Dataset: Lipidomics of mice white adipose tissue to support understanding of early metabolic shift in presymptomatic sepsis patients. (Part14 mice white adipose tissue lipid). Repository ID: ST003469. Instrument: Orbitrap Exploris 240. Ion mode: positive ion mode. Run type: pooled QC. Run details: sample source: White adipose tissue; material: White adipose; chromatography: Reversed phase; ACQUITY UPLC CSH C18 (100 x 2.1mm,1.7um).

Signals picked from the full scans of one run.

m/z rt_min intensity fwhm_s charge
966.316 13.11 2.0e6 5 -
952.261 13.11 1.8e6 3 1
1162.295 13.11 1.7e6 4 -
1222.326 13.11 1.7e6 3 1
684.204 13.11 1.5e6 5 1
870.310 13.11 1.5e6 4 -
680.481 13.11 1.5e6 6 1
871.312 13.11 1.5e6 3 -
738.548 13.11 1.2e6 6 -
802.283 13.11 1.2e6 3 -
969.311 13.11 8.1e5 6 -
1222.248 13.11 7.8e5 4 -
1056.350 13.11 6.8e5 4 1
720.613 13.11 6.6e5 3 -
651.145 13.12 6.7e6 3 1
663.454 13.12 2.5e6 5 1
388.394 13.12 2.1e6 12 1
800.272 13.12 1.5e6 3 -
803.286 13.12 1.0e6 3 -
818.188 13.12 7.9e5 4 -
1253.283 13.13 6.3e6 3 -
1199.220 13.15 4.1e6 4 -
1099.322 13.17 6.9e6 5 -
268.082 13.17 4.6e6 5 -
268.332 13.17 3.7e6 5 -
268.830 13.17 3.3e6 5 -
1113.334 13.18 8.0e6 5 -
429.089 13.18 7.0e6 5 -
1075.110 13.18 5.4e6 4 -
308.026 13.18 3.9e6 5 -
268.581 13.18 3.9e6 5 -
227.022 13.18 3.4e6 4 -
268.572 13.18 3.3e6 5 -
344.977 13.18 2.9e6 5 -
227.450 13.18 2.8e6 5 -
268.072 13.18 2.7e6 6 -
1088.324 13.18 2.7e6 8 -
281.051 13.18 2.7e6 6 -
269.978 13.18 2.2e6 4 -
341.019 13.18 2.2e6 5 -
268.823 13.18 2.1e6 5 -
371.101 13.19 6.1e6 6 -
1057.286 13.19 6.0e6 4 -
445.120 13.19 5.0e6 4 -
1098.322 13.19 4.2e6 6 -
225.043 13.19 4.0e6 5 -
268.323 13.19 3.0e6 5 -
223.064 13.19 2.7e6 5 -
415.037 13.19 2.7e6 5 -
1081.307 13.20 8.7e6 5 1
877.160 13.21 3.2e6 5 1
338.277 13.21 2.5e6 3 -
339.290 13.22 7.7e6 3 -
337.274 13.22 5.7e6 4 -
1028.283 13.22 4.8e6 8 -
1256.187 13.22 2.5e6 15 -
759.564 13.22 1.8e6 6 -
624.237 13.23 5.6e6 4 -
678.603 13.23 5.5e6 3 1
625.237 13.23 4.0e6 3 1
876.303 13.23 3.5e6 4 1
1149.307 13.23 2.8e6 4 -
1087.326 13.23 2.8e6 3 -
834.257 13.24 5.8e6 5 1
1105.172 13.24 2.9e6 3 1
1010.326 13.24 2.4e6 3 1
832.610 13.24 1.5e6 3 -
782.242 13.24 1.2e6 9 -
703.215 13.24 1.2e6 21 -
1160.232 13.25 2.7e6 3 1
790.583 13.25 1.4e6 8 -
816.100 13.25 1.4e6 6 -
796.585 13.25 1.4e6 5 -
368.425 13.25 7.4e5 18 -
632.525 13.26 5.8e6 3 1
773.654 13.26 3.3e6 5 1
799.669 13.26 2.9e6 5 1
738.549 13.26 2.6e6 22 -
1027.181 13.26 1.1e6 4 -
1240.263 13.26 9.9e5 17 -
813.684 13.26 9.8e5 3 -
821.481 13.26 9.2e5 5 -
795.091 13.26 7.1e5 5 -
952.263 13.27 2.8e6 4 1
637.483 13.27 2.1e6 4 -
798.587 13.27 2.0e6 3 -
757.227 13.27 1.6e6 5 -
803.252 13.27 1.6e6 5 3
785.580 13.27 1.5e6 5 -
802.247 13.27 1.4e6 3 -
1029.177 13.27 1.3e6 3 -
881.646 13.27 1.2e6 5 -
653.455 13.27 1.2e6 3 -
805.095 13.27 9.5e5 4 -
788.579 13.27 8.7e5 8 -
748.218 13.27 6.5e5 6 -
536.613 13.29 6.9e6 5 1
1354.406 13.29 1.9e6 3 1
823.604 13.29 1.2e6 5 -
759.229 13.29 1.1e6 3 -
1201.216 13.29 9.6e5 14 -
1352.405 13.29 9.3e5 5 -
837.740 13.29 8.3e5 8 -
630.194 13.29 6.3e5 16 -
1222.325 13.30 6.7e6 4 1
1026.282 13.30 5.0e6 8 1
642.546 13.30 2.1e6 4 1
817.603 13.30 1.1e6 12 -
787.245 13.30 1.0e6 5 -
795.255 13.30 9.7e5 7 3
1031.278 13.30 7.4e5 3 -
827.607 13.30 7.3e5 5 -
596.525 13.31 2.1e6 4 1
1178.194 13.31 1.2e6 12 1
1235.251 13.31 1.1e6 5 -
861.633 13.31 1.1e6 5 -
781.578 13.31 1.0e6 5 -
793.586 13.31 9.6e5 6 -
1280.387 13.31 9.3e5 12 -
783.800 13.31 9.3e5 5 -
815.978 13.31 8.3e5 5 -
879.647 13.31 6.6e5 5 -
801.591 13.32 2.0e6 7 -
601.480 13.32 1.4e6 3 -
1122.220 13.32 7.3e5 4 -
1234.252 13.32 6.9e5 3 -
662.572 13.33 4.5e6 8 1
982.258 13.33 3.2e6 3 1
1224.248 13.33 2.5e6 10 -
1311.250 13.33 2.2e6 10 1
667.527 13.33 2.1e6 3 -
708.512 13.33 1.7e6 8 1
1236.262 13.33 1.7e6 14 1
627.496 13.33 1.7e6 5 1
1310.252 13.33 1.6e6 10 -
808.596 13.33 1.2e6 3 -
824.274 13.33 7.3e5 3 -
650.572 13.33 6.3e5 3 -
622.541 13.34 2.9e6 6 1
1117.355 13.34 1.6e6 13 -
837.618 13.34 1.1e6 6 -
605.585 13.34 9.1e5 3 -
779.234 13.34 8.8e5 6 -
774.127 13.34 7.4e5 4 -
809.707 13.34 7.2e5 5 -
895.297 13.35 3.6e6 5 1
565.567 13.35 2.4e6 6 1
639.660 13.35 1.4e6 5 -
816.218 13.35 1.2e6 7 -
799.593 13.35 8.6e5 6 -
812.099 13.35 8.1e5 3 -
804.931 13.35 6.9e5 5 -
686.572 13.35 6.9e5 3 -
934.253 13.35 6.8e5 3 -
964.301 13.36 3.9e6 4 1
936.269 13.36 3.2e6 4 1
1254.190 13.36 1.7e6 17 -
638.656 13.36 1.7e6 5 -
950.285 13.36 1.6e6 3 1
815.214 13.36 1.4e6 3 -
658.541 13.36 1.2e6 8 1
1054.158 13.36 1.2e6 6 -
598.541 13.36 1.1e6 3 -
843.625 13.36 9.9e5 10 -
985.730 13.36 6.4e5 8 -
1029.177 13.37 3.8e6 5 1
748.621 13.37 2.0e6 5 1
716.583 13.37 1.6e6 3 1
467.446 13.37 7.7e5 3 -
1315.250 13.37 6.3e5 7 -
1086.250 13.38 8.3e6 6 1
1050.156 13.38 5.0e6 6 -
1133.275 13.38 4.8e6 5 -
802.632 13.38 4.8e6 5 1
1132.275 13.38 3.5e6 6 -
1027.180 13.38 3.4e6 5 1
1065.133 13.38 3.3e6 5 1
826.634 13.38 2.5e6 4 1
1180.295 13.38 1.9e6 6 1
1257.188 13.38 1.8e6 10 1
1226.247 13.38 1.0e6 16 -
778.232 13.38 9.2e5 13 -
997.141 13.38 6.9e5 6 -
1386.272 13.38 6.2e5 5 -
1051.152 13.39 5.9e6 6 1
799.669 13.39 4.3e6 5 1
780.591 13.39 3.0e6 4 1
794.312 13.39 1.9e6 3 1
1071.219 13.39 1.5e6 5 -
803.667 13.39 1.3e6 3 -
791.586 13.39 8.1e5 5 -
1329.211 13.39 7.2e5 11 1
1142.208 13.39 6.9e5 4 -
1162.284 13.40 5.7e6 7 1
1049.151 13.40 3.8e6 6 -
937.127 13.40 2.7e6 3 1
1223.248 13.40 2.1e6 15 -
1070.220 13.40 1.3e6 5 -
1011.168 13.40 1.3e6 7 1
1099.219 13.40 1.2e6 4 -
